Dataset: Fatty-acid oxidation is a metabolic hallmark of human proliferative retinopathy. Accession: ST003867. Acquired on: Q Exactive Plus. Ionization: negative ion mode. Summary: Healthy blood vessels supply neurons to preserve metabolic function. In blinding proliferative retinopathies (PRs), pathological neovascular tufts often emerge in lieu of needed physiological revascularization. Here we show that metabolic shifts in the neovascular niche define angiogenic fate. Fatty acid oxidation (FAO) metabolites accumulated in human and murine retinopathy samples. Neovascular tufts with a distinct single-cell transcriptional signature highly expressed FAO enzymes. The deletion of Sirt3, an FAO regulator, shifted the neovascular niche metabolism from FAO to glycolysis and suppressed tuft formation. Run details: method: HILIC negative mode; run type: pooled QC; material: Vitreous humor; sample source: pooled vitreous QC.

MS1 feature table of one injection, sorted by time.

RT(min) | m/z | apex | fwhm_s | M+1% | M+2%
4.50 | 382.250 | 1.6e5 | 4 | - | -
4.51 | 468.287 | 9.9e5 | 29 | - | -
4.51 | 435.276 | 4.7e5 | 27 | - | -
4.51 | 116.973 | 4.4e5 | 7 | - | -
4.51 | 215.075 | 3.0e5 | 26 | - | -
4.51 | 71.014 | 2.5e5 | 4 | - | -
4.51 | 258.074 | 1.8e5 | 2 | - | -
4.51 | 481.318 | 5.0e5 | 27 | - | -
4.51 | 581.371 | 3.9e5 | 17 | - | -
4.51 | 141.012 | 1.1e6 | 6 | - | -
4.52 | 492.286 | 4.0e5 | 28 | - | -
4.52 | 141.012 | 1.3e6 | 6 | - | -
4.52 | 498.316 | 5.0e5 | 24 | - | -
4.52 | 90.028 | 3.2e5 | 23 | - | -
4.52 | 212.067 | 3.0e5 | 9 | - | -
4.52 | 195.058 | 2.2e5 | 5 | - | -
4.53 | 87.009 | 1.3e6 | 5 | - | -
4.53 | 169.012 | 3.1e5 | 4 | - | -
4.53 | 132.012 | 2.0e5 | 8 | - | -
4.53 | 108.996 | 1.0e6 | 2 | - | -
4.53 | 617.350 | 3.0e5 | 24 | - | -
4.53 | 539.323 | 2.9e5 | 6 | 38 | -
4.53 | 147.041 | 2.2e5 | 5 | - | -
4.54 | 212.065 | 3.2e5 | 10 | - | -
4.54 | 84.991 | 1.6e5 | 3 | - | -
4.54 | 127.004 | 2.1e5 | 3 | - | -
4.55 | 174.059 | 4.1e5 | 29 | - | -
4.55 | 155.046 | 3.9e5 | 4 | - | -
4.55 | 283.265 | 2.7e5 | 38 | - | -
4.55 | 432.265 | 2.7e5 | 22 | - | -
4.55 | 509.313 | 2.4e5 | 1 | - | -
4.55 | 108.996 | 1.1e6 | 3 | - | -
4.55 | 166.044 | 6.8e5 | 6 | - | -
4.55 | 365.223 | 6.5e5 | 28 | - | -
4.55 | 128.005 | 4.1e5 | 15 | - | -
4.55 | 175.035 | 3.6e5 | 7 | - | -
4.55 | 71.014 | 2.2e5 | 3 | - | -
4.57 | 450.295 | 2.8e5 | 26 | - | -
4.57 | 391.258 | 1.9e5 | 2 | - | -
4.58 | 383.234 | 2.5e5 | 12 | - | -
4.58 | 489.323 | 1.7e5 | 17 | - | -
4.58 | 567.356 | 1.6e5 | 10 | 25 | -
4.58 | 94.981 | 1.9e6 | 2 | - | -
4.59 | 76.970 | 7.1e5 | 5 | - | -
4.59 | 261.128 | 1.8e5 | 16 | - | -
4.60 | 485.313 | 1.6e6 | 28 | - | -
4.60 | 493.318 | 1.0e6 | 28 | - | -
4.60 | 463.308 | 5.9e5 | 28 | - | -
4.60 | 451.308 | 3.3e5 | 28 | - | -
4.60 | 468.305 | 2.8e5 | 4 | - | -
4.60 | 450.277 | 2.4e5 | 12 | - | -
4.60 | 212.067 | 2.6e5 | 2 | - | -
4.60 | 235.065 | 2.2e5 | 2 | - | -
4.60 | 424.260 | 1.7e5 | 6 | - | -
4.60 | 673.378 | 1.6e5 | 6 | - | -
4.61 | 406.250 | 3.4e5 | 27 | - | -
4.61 | 181.051 | 2.7e5 | 5 | - | -
4.61 | 289.073 | 1.6e5 | 6 | - | -
4.61 | 108.996 | 1.2e6 | 2 | - | -
4.61 | 448.261 | 1.9e5 | 3 | - | -
4.61 | 580.388 | 1.8e5 | 3 | - | -
4.61 | 453.287 | 1.7e5 | 12 | - | -
4.62 | 286.105 | 4.3e5 | 23 | - | -
4.62 | 141.012 | 9.5e5 | 4 | - | -
4.62 | 175.035 | 4.0e5 | 2 | - | -
4.62 | 414.255 | 3.1e5 | 22 | - | -
4.63 | 76.970 | 7.3e5 | 1 | - | -
4.64 | 326.089 | 1.6e6 | 6 | 15 | -
4.64 | 364.239 | 7.9e5 | 27 | - | -
4.64 | 348.071 | 4.5e5 | 5 | 11 | -
4.64 | 442.271 | 2.9e5 | 25 | - | -
4.64 | 418.250 | 1.9e5 | 3 | - | -
4.64 | 141.012 | 8.8e5 | 4 | - | -
4.64 | 390.255 | 7.4e5 | 29 | - | -
4.64 | 450.324 | 2.6e5 | 16 | - | -
4.64 | 553.338 | 2.3e5 | 8 | - | -
4.64 | 528.355 | 1.6e5 | 3 | - | -
4.65 | 426.295 | 2.1e5 | 9 | - | -
4.65 | 85.027 | 1.6e5 | 2 | - | -
4.66 | 476.292 | 2.2e5 | 7 | - | -
4.67 | 141.011 | 8.5e5 | 4 | - | -
4.67 | 476.339 | 4.1e5 | 28 | - | -
4.67 | 334.145 | 2.9e5 | 18 | - | -
4.67 | 494.321 | 2.9e5 | 22 | - | -
4.67 | 287.098 | 1.9e5 | 6 | - | -
4.67 | 137.036 | 1.8e5 | 2 | - | -
4.67 | 99.006 | 1.7e6 | 6 | - | -
4.68 | 108.996 | 1.2e6 | 4 | - | -
4.68 | 138.020 | 2.6e5 | 57 | - | -
4.68 | 510.296 | 2.4e5 | 2 | - | -
4.68 | 258.074 | 2.3e5 | 3 | - | -
4.69 | 175.051 | 4.5e5 | 17 | - | -
4.69 | 486.316 | 4.0e5 | 27 | - | -
4.69 | 200.990 | 1.0e6 | 30 | - | -
4.69 | 192.070 | 6.7e5 | 29 | - | -
4.70 | 233.047 | 1.9e5 | 9 | - | -
4.70 | 461.292 | 2.4e5 | 6 | - | -
4.70 | 146.966 | 1.9e5 | 6 | - | -
4.71 | 141.011 | 9.5e5 | 7 | - | -
4.71 | 175.035 | 4.4e5 | 7 | - | -
